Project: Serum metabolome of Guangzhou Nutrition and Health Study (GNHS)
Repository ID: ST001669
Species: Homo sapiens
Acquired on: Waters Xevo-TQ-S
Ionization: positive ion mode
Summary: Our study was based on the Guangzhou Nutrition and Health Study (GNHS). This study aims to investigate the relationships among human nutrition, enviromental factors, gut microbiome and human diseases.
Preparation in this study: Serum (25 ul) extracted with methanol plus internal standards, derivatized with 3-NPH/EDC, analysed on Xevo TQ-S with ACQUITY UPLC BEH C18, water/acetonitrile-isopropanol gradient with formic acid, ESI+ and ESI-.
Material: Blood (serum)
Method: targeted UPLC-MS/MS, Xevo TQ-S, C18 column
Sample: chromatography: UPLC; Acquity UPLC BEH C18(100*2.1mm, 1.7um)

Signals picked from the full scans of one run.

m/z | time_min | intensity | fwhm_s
232.000 | 2.23 | 5.4e3 | 2
219.000 | 2.23 | 3.4e4 | 3
376.100 | 2.24 | 4.8e5 | 6
308.000 | 2.25 | 8.1e4 | 2
226.000 | 2.25 | 3.1e3 | 3
251.000 | 2.26 | 6.4e6 | 6
131.900 | 2.27 | 3.1e4 | 2
267.100 | 2.28 | 9.3e3 | 1
256.000 | 2.28 | 8.5e3 | 1
483.000 | 2.30 | 2.0e4 | 2
376.100 | 2.37 | 4.9e3 | 3
232.000 | 2.42 | 2.9e3 | 1
226.000 | 2.42 | 4.7e3 | 2
267.100 | 2.44 | 1.6e4 | 3
273.100 | 2.44 | 2.1e3 | 1
267.100 | 2.50 | 1.3e4 | 2
256.000 | 2.50 | 5.9e3 | 3
226.000 | 2.52 | 1.1e4 | 4
232.000 | 2.55 | 3.4e3 | 1
267.100 | 2.55 | 5.0e3 | 2
376.100 | 2.56 | 5.6e3 | 2
273.100 | 2.57 | 7.5e3 | 1
219.000 | 2.58 | 4.6e4 | 3
251.000 | 2.58 | 2.3e4 | 2
131.900 | 2.59 | 2.4e4 | 1
308.000 | 2.60 | 4.0e4 | 2
251.000 | 2.61 | 9.5e3 | 3
267.100 | 2.62 | 1.2e4 | 3
226.000 | 2.64 | 8.9e3 | 2
325.100 | 2.67 | 3.4e3 | 2
483.000 | 2.69 | 1.9e2 | 3
342.200 | 2.70 | 3.1e6 | 4
267.100 | 2.70 | 5.4e3 | 3
339.200 | 2.71 | 8.1e7 | 4
376.100 | 2.71 | 4.7e3 | 1
219.000 | 2.74 | 3.7e4 | 7
273.100 | 2.74 | 5.9e3 | 1
131.900 | 2.74 | 2.4e5 | 2
325.100 | 2.75 | 1.4e4 | 2
308.000 | 2.76 | 3.0e4 | 2
